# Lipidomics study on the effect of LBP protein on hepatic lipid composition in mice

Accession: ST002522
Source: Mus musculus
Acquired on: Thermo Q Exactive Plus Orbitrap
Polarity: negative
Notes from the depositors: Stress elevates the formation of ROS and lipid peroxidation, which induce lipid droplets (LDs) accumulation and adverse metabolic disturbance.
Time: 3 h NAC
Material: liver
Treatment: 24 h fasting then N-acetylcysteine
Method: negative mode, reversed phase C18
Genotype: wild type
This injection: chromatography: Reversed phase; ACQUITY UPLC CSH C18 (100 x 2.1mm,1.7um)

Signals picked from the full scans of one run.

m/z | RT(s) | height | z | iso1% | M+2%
777.3893 | 394 | 1.0e5 | 1 | 52 | -
668.4317 | 394 | 7.0e4 | - | - | -
911.5056 | 394 | 6.5e4 | 1 | 55 | -
629.4212 | 395 | 5.4e5 | 1 | 43 | 11
743.3985 | 395 | 4.8e5 | 1 | 55 | 17
619.3926 | 395 | 3.4e5 | 1 | 37 | 41
697.4085 | 395 | 3.0e5 | 1 | 44 | -
646.4114 | 395 | 2.3e5 | 1 | 47 | 14
655.4371 | 395 | 2.1e5 | 1 | 45 | -
583.4157 | 395 | 2.0e5 | 1 | 35 | -
769.4166 | 395 | 1.7e5 | 1 | 61 | 21
723.4243 | 395 | 1.4e5 | 1 | 39 | -
645.4085 | 395 | 1.3e5 | - | - | -
672.4269 | 395 | 6.8e4 | - | - | -
397.2049 | 396 | 1.6e5 | 1 | 30 | -
442.2029 | 396 | 9.4e4 | - | - | -
426.2079 | 396 | 6.0e4 | - | - | -
818.5555 | 398 | 2.7e5 | - | - | -
754.5031 | 398 | 1.5e5 | 1 | 60 | -
816.5406 | 398 | 7.7e4 | 1 | 36 | -
652.4559 | 398 | 6.5e4 | 1 | 44 | -
937.5215 | 399 | 1.3e5 | 1 | 60 | -
611.4088 | 399 | 8.4e4 | 1 | 28 | -
745.4701 | 399 | 7.9e4 | - | - | -
621.4378 | 401 | 1.7e5 | 1 | 38 | 15
910.5836 | 401 | 1.2e5 | 1 | 65 | -
817.5035 | 402 | 6.1e5 | 1 | 51 | -
683.4378 | 402 | 2.7e5 | 1 | 52 | -
797.4158 | 402 | 1.4e5 | 1 | 43 | 16
751.4248 | 402 | 5.9e4 | - | - | -
881.5192 | 403 | 6.4e5 | 1 | 48 | 14
855.5036 | 403 | 6.3e5 | 1 | 48 | -
804.5192 | 403 | 3.0e5 | 1 | 52 | -
858.5519 | 403 | 2.2e5 | 1 | 54 | 21
800.5448 | 403 | 8.1e4 | - | - | -
730.5039 | 403 | 6.8e4 | - | - | -
586.4517 | 403 | 6.6e4 | - | - | -
795.5187 | 405 | 8.3e5 | 1 | 57 | 18
780.5164 | 405 | 1.8e5 | 1 | 40 | -
862.5834 | 405 | 1.7e5 | 1 | 50 | -
747.4154 | 405 | 1.1e5 | 1 | 58 | -
830.4982 | 405 | 9.5e4 | - | - | -
623.4093 | 405 | 9.4e4 | 1 | 41 | 27
650.4292 | 405 | 7.6e4 | - | - | -
837.5184 | 405 | 6.5e4 | 1 | 67 | -
740.4670 | 405 | 6.5e4 | 1 | 48 | -
633.4378 | 405 | 6.4e4 | - | - | -
735.5308 | 405 | 5.9e4 | - | - | -
699.4330 | 406 | 1.0e6 | 1 | 46 | -
813.4108 | 406 | 2.9e5 | 1 | 49 | 19
767.4206 | 406 | 2.3e5 | 1 | 35 | -
689.4028 | 406 | 1.9e5 | 1 | 37 | 32
716.4230 | 406 | 1.8e5 | 1 | 50 | -
758.4763 | 406 | 1.5e5 | 1 | 45 | -
717.4701 | 406 | 1.1e5 | 1 | 40 | -
808.4919 | 406 | 8.7e4 | 1 | 72 | -
604.4624 | 408 | 4.7e5 | 1 | 39 | 10
846.5854 | 408 | 1.4e5 | 1 | 62 | -
882.5540 | 409 | 2.1e5 | 1 | 55 | 22
872.5454 | 410 | 7.3e5 | 1 | 56 | 16
887.5041 | 410 | 7.0e5 | 1 | 56 | 13
842.5557 | 410 | 5.4e5 | 1 | 45 | 29
955.4939 | 410 | 2.8e5 | 1 | 55 | -
204.8797 | 410 | 1.8e5 | - | - | -
1023.4813 | 410 | 1.6e5 | 1 | 57 | 23
205.1304 | 410 | 8.8e4 | - | - | -
204.8858 | 410 | 7.1e4 | - | - | -
1091.4669 | 410 | 6.3e4 | 1 | 46 | -
752.4517 | 410 | 6.1e4 | - | - | -
917.5412 | 412 | 1.0e5 | 1 | 58 | -
877.4786 | 412 | 8.2e4 | 1 | 63 | 46
949.4727 | 412 | 5.9e4 | - | - | -
857.5191 | 413 | 4.8e5 | 1 | 48 | 14
866.5556 | 413 | 3.3e5 | 1 | 51 | -
903.5591 | 413 | 1.6e5 | 1 | 48 | 13
840.5398 | 413 | 1.0e5 | - | - | -
864.5423 | 413 | 8.2e4 | 1 | 36 | -
913.5229 | 415 | 2.1e5 | 1 | 51 | -
681.4222 | 415 | 2.0e5 | 1 | 41 | -
981.5093 | 415 | 7.1e4 | 1 | 59 | -
831.4587 | 415 | 7.1e4 | - | - | -
701.4247 | 415 | 6.1e4 | - | - | -
652.4567 | 416 | 5.9e5 | 1 | 36 | 10
886.5824 | 416 | 3.1e5 | 1 | 49 | 31
870.5865 | 416 | 1.8e5 | - | - | -
522.4161 | 416 | 1.2e5 | 1 | 39 | -
761.5460 | 416 | 8.7e4 | 1 | 53 | -
1370.7795 | 417 | 5.9e5 | 1 | 70 | 30
990.5489 | 417 | 1.7e5 | 1 | 48 | -
745.4149 | 417 | 8.4e4 | 1 | 45 | -
621.4083 | 417 | 8.0e4 | - | - | -
793.5031 | 419 | 6.4e5 | - | - | -
631.4368 | 419 | 1.8e5 | 1 | 41 | -
810.4935 | 419 | 1.6e5 | 1 | 42 | -
585.4312 | 419 | 6.3e4 | - | - | -
794.5038 | 420 | 6.1e5 | - | - | -
784.4927 | 420 | 5.8e5 | 1 | 54 | 16
772.5141 | 420 | 4.7e5 | 1 | 45 | -
901.5455 | 420 | 2.6e5 | 1 | 54 | -
871.5493 | 420 | 2.4e5 | - | - | -
866.5155 | 420 | 2.0e5 | 1 | 48 | 17
846.5864 | 420 | 1.6e5 | - | - | -
767.4874 | 420 | 9.1e4 | 1 | 62 | -
934.5034 | 420 | 8.8e4 | 1 | 40 | -
738.5084 | 420 | 7.4e4 | - | - | -
446.3766 | 422 | 7.6e5 | 1 | 32 | -
743.4872 | 422 | 4.2e5 | 1 | 46 | -
869.5327 | 422 | 1.6e5 | - | - | -
834.5298 | 422 | 7.6e4 | - | - | -
984.5206 | 422 | 6.7e4 | - | - | -
831.5035 | 423 | 2.6e5 | 1 | 50 | 13
732.4618 | 423 | 2.0e5 | 1 | 42 | -
756.4615 | 423 | 1.3e5 | 1 | 41 | -
756.5185 | 423 | 6.9e4 | - | - | -
355.3218 | 423 | 6.9e4 | - | - | -
889.5214 | 424 | 1.9e5 | - | - | -
754.5033 | 424 | 1.6e5 | 1 | 39 | -
1167.7011 | 424 | 1.1e5 | 1 | 64 | -
871.5906 | 424 | 1.0e5 | 1 | 34 | -
957.5095 | 424 | 6.9e4 | - | - | -
1151.7061 | 426 | 2.7e5 | 1 | 68 | 22
734.4774 | 426 | 2.0e5 | 1 | 47 | -
999.4826 | 426 | 6.0e4 | 1 | 49 | -
863.5046 | 427 | 4.1e5 | 1 | 56 | -
890.5185 | 427 | 3.6e5 | 1 | 50 | -
630.4781 | 427 | 2.0e5 | 1 | 46 | -
931.4940 | 427 | 1.6e5 | 1 | 47 | -
958.5062 | 427 | 1.2e5 | 1 | 60 | -
787.4993 | 427 | 1.1e5 | - | - | -
651.4491 | 427 | 8.3e4 | - | - | -
745.5030 | 429 | 9.4e5 | 1 | 41 | 10
681.4224 | 429 | 2.3e5 | 1 | 35 | -
776.4888 | 429 | 9.7e4 | - | - | -
591.4696 | 429 | 7.6e4 | - | - | -
205.6327 | 429 | 7.6e4 | - | - | -
837.4898 | 430 | 9.3e5 | 1 | 48 | -
905.4772 | 430 | 2.9e5 | 1 | 45 | -
857.5183 | 430 | 1.9e5 | 1 | 55 | -
973.4669 | 430 | 1.4e5 | 1 | 40 | -
827.4611 | 430 | 6.2e4 | - | - | -
270.2155 | 430 | 5.8e4 | - | - | -
949.5081 | 431 | 2.9e5 | 1 | 58 | -
866.5563 | 431 | 2.0e5 | 1 | 50 | -
899.4610 | 431 | 9.9e4 | - | - | -
1017.4949 | 431 | 9.7e4 | - | - | -
220.3798 | 431 | 9.1e4 | - | - | -
892.5321 | 433 | 4.5e5 | 1 | 48 | 15
782.5344 | 433 | 3.0e5 | 1 | 40 | 17
886.5820 | 433 | 1.9e5 | - | - | -
960.5202 | 433 | 1.3e5 | 1 | 51 | -
206.1362 | 433 | 9.3e4 | - | - | -
1028.5111 | 433 | 6.5e4 | - | - | -
765.5255 | 433 | 6.1e4 | - | - | -
842.5558 | 434 | 2.6e5 | - | - | -
780.5186 | 434 | 2.1e5 | 1 | 39 | -
722.4984 | 434 | 1.8e5 | 1 | 64 | -
902.5465 | 434 | 1.1e5 | 1 | 37 | -
655.4221 | 435 | 1.1e6 | 1 | 37 | -
966.5492 | 435 | 4.7e5 | 1 | 52 | 25
701.4272 | 435 | 3.0e5 | 1 | 43 | -
806.5351 | 435 | 2.6e5 | 1 | 38 | -
1253.7711 | 435 | 1.9e5 | 1 | 82 | -
810.5291 | 435 | 1.9e5 | 1 | 34 | -
1034.5363 | 435 | 1.4e5 | 1 | 64 | -
224.6403 | 435 | 1.1e5 | - | - | -
1243.7446 | 435 | 1.1e5 | - | - | -
619.3859 | 437 | 2.4e5 | 1 | 40 | -
789.5173 | 437 | 1.1e5 | - | - | -
852.5639 | 437 | 7.5e4 | - | - | -
839.5043 | 438 | 4.6e5 | 1 | 54 | 15
907.5356 | 438 | 3.8e5 | 1 | 51 | 15
792.5818 | 438 | 2.2e5 | 1 | 38 | -
907.4919 | 438 | 1.2e5 | 1 | 47 | -
710.4776 | 438 | 9.0e4 | 1 | 42 | -
1135.7093 | 440 | 5.3e5 | 1 | 69 | 30
894.5870 | 440 | 4.1e5 | 1 | 53 | 18
816.5185 | 440 | 1.8e5 | - | - | -
813.5150 | 440 | 1.7e5 | 1 | 58 | 28
813.5384 | 440 | 1.6e5 | - | - | -
456.2185 | 440 | 1.2e5 | - | - | -
685.5282 | 440 | 1.0e5 | - | - | -
820.5685 | 440 | 8.1e4 | - | - | -
871.5495 | 441 | 5.0e5 | 1 | 58 | -
778.5034 | 441 | 4.8e5 | 1 | 47 | -
916.5327 | 441 | 4.1e5 | 1 | 64 | 22
924.5768 | 441 | 2.0e5 | 1 | 68 | -
984.5205 | 441 | 1.6e5 | 1 | 53 | 24
411.2207 | 441 | 1.5e5 | - | - | -
728.4877 | 441 | 1.4e5 | 1 | 35 | -
744.4906 | 441 | 1.1e5 | - | - | -
212.1364 | 441 | 9.1e4 | - | - | -
788.5237 | 441 | 8.7e4 | - | - | -
594.4361 | 441 | 6.3e4 | - | - | -
838.5178 | 441 | 5.9e4 | - | - | -
748.5136 | 443 | 4.3e5 | 1 | 31 | -
847.5508 | 443 | 3.4e5 | - | - | -
526.4474 | 443 | 2.6e5 | 1 | 36 | -
437.2365 | 443 | 1.1e5 | 1 | 28 | -
731.4874 | 443 | 9.3e4 | - | - | -
482.2340 | 443 | 7.7e4 | - | - | -
1052.5096 | 443 | 6.4e4 | 1 | 54 | -
755.5068 | 443 | 6.4e4 | - | - | -
749.5484 | 444 | 2.1e5 | 1 | 34 | -
833.5350 | 444 | 9.3e4 | - | - | -
840.5354 | 444 | 9.1e4 | - | - | -
866.5149 | 445 | 2.2e5 | 1 | 53 | -
737.4860 | 445 | 1.0e5 | - | - | -
786.5314 | 445 | 7.7e4 | - | - | -
934.5056 | 445 | 7.6e4 | - | - | -
807.5015 | 447 | 7.0e5 | - | - | -
1061.4850 | 447 | 9.7e4 | - | - | -
816.5413 | 447 | 8.5e4 | 1 | 44 | -
344.1353 | 447 | 6.2e4 | - | - | -
1119.7148 | 448 | 4.8e5 | 1 | 75 | -
993.4937 | 448 | 2.5e5 | 1 | 51 | -
812.5466 | 448 | 1.6e5 | - | - | -
987.4786 | 448 | 8.4e4 | 1 | 61 | -
998.4466 | 448 | 8.1e4 | - | - | -
933.6258 | 448 | 8.0e4 | - | - | -
790.5035 | 449 | 1.0e6 | 1 | 49 | -
214.3797 | 449 | 6.3e5 | 2 | 14 | -
214.6306 | 449 | 3.3e5 | - | - | -
214.3863 | 449 | 2.9e5 | - | - | -
362.8754 | 449 | 2.6e5 | 1 | 21 | -
1717.0445 | 449 | 2.4e5 | 1 | 92 | -
232.9309 | 449 | 2.1e5 | - | - | -
214.6371 | 449 | 1.5e5 | - | - | -
390.8702 | 449 | 1.5e5 | - | - | -
229.9370 | 449 | 1.1e5 | - | - | -
233.9297 | 449 | 6.7e4 | - | - | -
736.4915 | 451 | 8.8e5 | 1 | 43 | 17
1687.0803 | 451 | 4.3e5 | 1 | 86 | 46
886.5840 | 451 | 9.3e4 | - | - | -
218.8975 | 451 | 9.0e4 | - | - | -
299.9189 | 451 | 8.9e4 | - | - | -
942.5489 | 452 | 9.6e5 | 1 | 55 | 18
804.5198 | 452 | 3.9e5 | 1 | 45 | -
218.6401 | 452 | 3.6e5 | 2 | 20 | -
1704.1218 | 452 | 2.6e5 | 1 | 88 | -
1010.5369 | 452 | 1.9e5 | 1 | 42 | -
218.8910 | 452 | 1.9e5 | - | - | -
218.6469 | 452 | 1.7e5 | 2 | 20 | -
552.4635 | 452 | 1.2e5 | - | - | -
815.5423 | 452 | 1.1e5 | - | - | -
864.5325 | 452 | 1.1e5 | 1 | 73 | -
836.5454 | 452 | 6.8e4 | - | - | -
602.4830 | 454 | 5.8e5 | 1 | 36 | -
618.4775 | 454 | 2.5e5 | - | - | -
261.1342 | 454 | 8.1e4 | - | - | -
208.0645 | 454 | 7.7e4 | - | - | -
635.4545 | 454 | 7.7e4 | - | - | -
828.4803 | 455 | 2.6e5 | 1 | 51 | -
816.5182 | 455 | 1.6e5 | - | - | -
301.2205 | 455 | 1.6e5 | - | - | -
896.4663 | 455 | 6.4e4 | - | - | -
492.3621 | 455 | 5.8e4 | - | - | -
209.0815 | 455 | 5.8e4 | - | - | -
951.5226 | 456 | 3.4e5 | 1 | 46 | -
870.5862 | 456 | 3.4e5 | 1 | 52 | 17
786.5308 | 456 | 2.8e5 | - | - | -
220.8836 | 456 | 1.6e5 | - | - | -
638.4776 | 456 | 9.8e4 | - | - | -
221.1347 | 456 | 8.6e4 | - | - | -
220.8902 | 456 | 8.0e4 | - | - | -
916.5320 | 458 | 4.2e5 | 1 | 45 | -
301.2249 | 458 | 1.8e5 | - | - | -
771.5653 | 458 | 1.7e5 | 1 | 32 | -
212.1364 | 458 | 1.2e5 | - | - | -
271.1914 | 458 | 6.4e4 | - | - | -
212.3875 | 458 | 5.9e4 | - | - | -
842.5166 | 459 | 4.3e5 | 1 | 61 | 16
1564.0488 | 459 | 9.2e4 | - | - | -
788.5276 | 459 | 8.9e4 | - | - | -
809.5368 | 459 | 8.9e4 | - | - | -
984.5196 | 459 | 7.4e4 | - | - | -
739.5031 | 459 | 5.9e4 | - | - | -
287.2228 | 459 | 5.8e4 | - | - | -
901.5061 | 461 | 5.5e5 | 1 | 45 | 14
208.3798 | 461 | 2.4e5 | - | - | -
748.5148 | 461 | 1.8e5 | 1 | 44 | -
969.4954 | 461 | 1.5e5 | - | - | -
208.6307 | 461 | 1.2e5 | - | - | -
208.3860 | 461 | 1.2e5 | - | - | -
803.5237 | 461 | 7.7e4 | - | - | -
764.4997 | 461 | 6.6e4 | - | - | -
714.5074 | 462 | 3.2e5 | - | - | -
844.5710 | 462 | 2.3e5 | - | - | -
646.5090 | 462 | 1.8e5 | - | - | -
719.4874 | 462 | 1.6e5 | - | - | -
491.3594 | 462 | 1.5e5 | - | - | -
759.5176 | 462 | 1.0e5 | - | - | -
873.5657 | 463 | 1.2e6 | - | - | -
904.5321 | 463 | 3.7e5 | 1 | 52 | -
209.1364 | 463 | 9.7e4 | - | - | -
223.1336 | 463 | 7.6e4 | - | - | -
1189.7562 | 465 | 4.8e5 | 1 | 86 | -
909.5502 | 465 | 2.6e5 | 1 | 52 | -
878.5930 | 465 | 2.5e5 | 1 | 48 | -
927.5232 | 465 | 1.7e5 | 1 | 48 | -
710.4772 | 466 | 5.8e5 | 1 | 34 | -
673.5279 | 466 | 2.5e5 | 1 | 39 | -
895.5353 | 466 | 2.4e5 | 1 | 68 | -
548.4085 | 466 | 1.2e5 | - | - | -
214.8837 | 466 | 7.4e4 | - | - | -
557.4581 | 466 | 6.1e4 | - | - | -
806.5356 | 467 | 4.8e5 | 1 | 46 | 29
900.5767 | 467 | 3.4e5 | 1 | 52 | 30
766.5016 | 467 | 2.7e5 | 1 | 52 | -
1192.7747 | 467 | 1.0e5 | - | - | -
217.0139 | 467 | 8.4e4 | - | - | -
765.5761 | 469 | 6.4e5 | 1 | 41 | -
782.5354 | 469 | 5.0e5 | 1 | 49 | -
854.4954 | 469 | 4.2e5 | 1 | 53 | -
790.5417 | 469 | 3.9e5 | - | - | -
730.5041 | 469 | 2.5e5 | 1 | 41 | -
671.4681 | 469 | 2.2e5 | - | - | -
986.5367 | 469 | 1.2e5 | - | - | -
212.8973 | 469 | 1.0e5 | - | - | -
309.2071 | 469 | 9.1e4 | - | - | -
1539.1116 | 469 | 6.0e4 | - | - | -
918.5486 | 470 | 8.9e5 | 1 | 61 | 22
764.5244 | 470 | 7.3e5 | 1 | 38 | -
212.6401 | 470 | 5.1e5 | 2 | 15 | -
1630.1053 | 470 | 4.5e5 | 1 | 89 | 41
1657.1239 | 470 | 3.3e5 | - | - | -
1592.0696 | 470 | 2.8e5 | 1 | 98 | 45
212.8910 | 470 | 2.7e5 | - | - | -
212.6467 | 470 | 2.4e5 | 2 | 27 | -
916.6085 | 470 | 2.0e5 | - | - | -
785.5365 | 470 | 1.9e5 | - | - | -
840.5314 | 470 | 1.4e5 | - | - | -
780.5196 | 470 | 1.3e5 | - | - | -
846.5865 | 470 | 1.3e5 | - | - | -
709.4823 | 470 | 9.5e4 | - | - | -
862.5607 | 472 | 8.5e5 | 1 | 62 | 22
892.5329 | 472 | 6.6e5 | 1 | 49 | -
206.1363 | 472 | 3.7e5 | - | - | -
1606.1042 | 472 | 2.6e5 | 1 | 120 | 56
1604.0883 | 472 | 2.2e5 | - | - | -
206.3872 | 472 | 2.0e5 | - | - | -
1566.0529 | 472 | 1.8e5 | 1 | 76 | -
645.4530 | 472 | 1.7e5 | - | - | -
206.1425 | 472 | 1.7e5 | - | - | -
211.0971 | 472 | 7.1e4 | - | - | -
267.1965 | 472 | 6.4e4 | - | - | -
200.1362 | 473 | 4.1e5 | - | - | -
1580.0916 | 473 | 3.4e5 | 1 | 92 | -
740.5244 | 473 | 2.5e5 | 1 | 60 | -
1556.0881 | 473 | 2.2e5 | 1 | 56 | -
847.5500 | 473 | 2.1e5 | - | - | -
200.3871 | 473 | 1.9e5 | - | - | -
792.5167 | 473 | 1.9e5 | - | - | -
1542.0511 | 473 | 1.7e5 | - | - | -
200.1421 | 473 | 1.6e5 | - | - | -
778.5030 | 473 | 1.5e5 | - | - | -
283.1913 | 473 | 1.2e5 | - | - | -
230.0204 | 473 | 7.9e4 | - | - | -
200.3925 | 473 | 6.8e4 | - | - | -
602.4831 | 474 | 1.1e6 | 1 | 34 | -
868.5324 | 474 | 7.2e5 | 1 | 41 | -
886.5868 | 474 | 1.7e5 | - | - | -
936.5219 | 474 | 1.2e5 | - | - | -
257.9389 | 474 | 1.1e5 | - | - | -
784.5424 | 474 | 9.6e4 | - | - | -
834.5661 | 474 | 8.1e4 | - | - | -
207.0658 | 474 | 7.7e4 | - | - | -
239.1286 | 474 | 7.1e4 | - | - | -
426.3412 | 474 | 5.9e4 | - | - | -
828.4806 | 476 | 4.9e5 | 1 | 47 | -
804.4792 | 476 | 1.5e5 | - | - | -
1516.0363 | 476 | 1.0e5 | - | - | -
205.8879 | 476 | 9.4e4 | - | - | -
813.4904 | 477 | 5.3e5 | - | - | -
758.4984 | 477 | 1.2e5 | - | - | -
550.4244 | 477 | 9.9e4 | - | - | -
686.4771 | 479 | 7.3e5 | 1 | 38 | -
718.4824 | 479 | 2.3e5 | - | - | -
742.5032 | 479 | 1.2e5 | - | - | -
540.4635 | 479 | 1.1e5 | - | - | -
743.5068 | 479 | 1.0e5 | - | - | -
894.5880 | 479 | 8.9e4 | - | - | -
791.5348 | 480 | 3.5e5 | 1 | 36 | -
790.5419 | 480 | 3.0e5 | - | - | -
1527.0630 | 480 | 1.9e5 | - | - | -
858.5662 | 480 | 1.9e5 | - | - | -
1543.0565 | 480 | 1.3e5 | - | - | -
1633.1223 | 480 | 1.0e5 | - | - | -
229.0251 | 480 | 6.6e4 | - | - | -
221.1179 | 480 | 6.4e4 | - | - | -
1608.1212 | 481 | 9.6e5 | 1 | 102 | 50
206.6402 | 481 | 9.5e5 | - | - | -
763.5611 | 481 | 7.7e5 | 1 | 45 | -
766.5405 | 481 | 5.1e5 | 1 | 55 | -
206.8909 | 481 | 4.7e5 | - | - | -
206.6464 | 481 | 4.2e5 | - | - | -
1582.1064 | 481 | 3.0e5 | 1 | 74 | 49
854.5922 | 481 | 2.2e5 | - | - | -
206.8972 | 481 | 2.1e5 | - | - | -
871.5885 | 481 | 1.6e5 | - | - | -
956.5188 | 481 | 1.4e5 | - | - | -
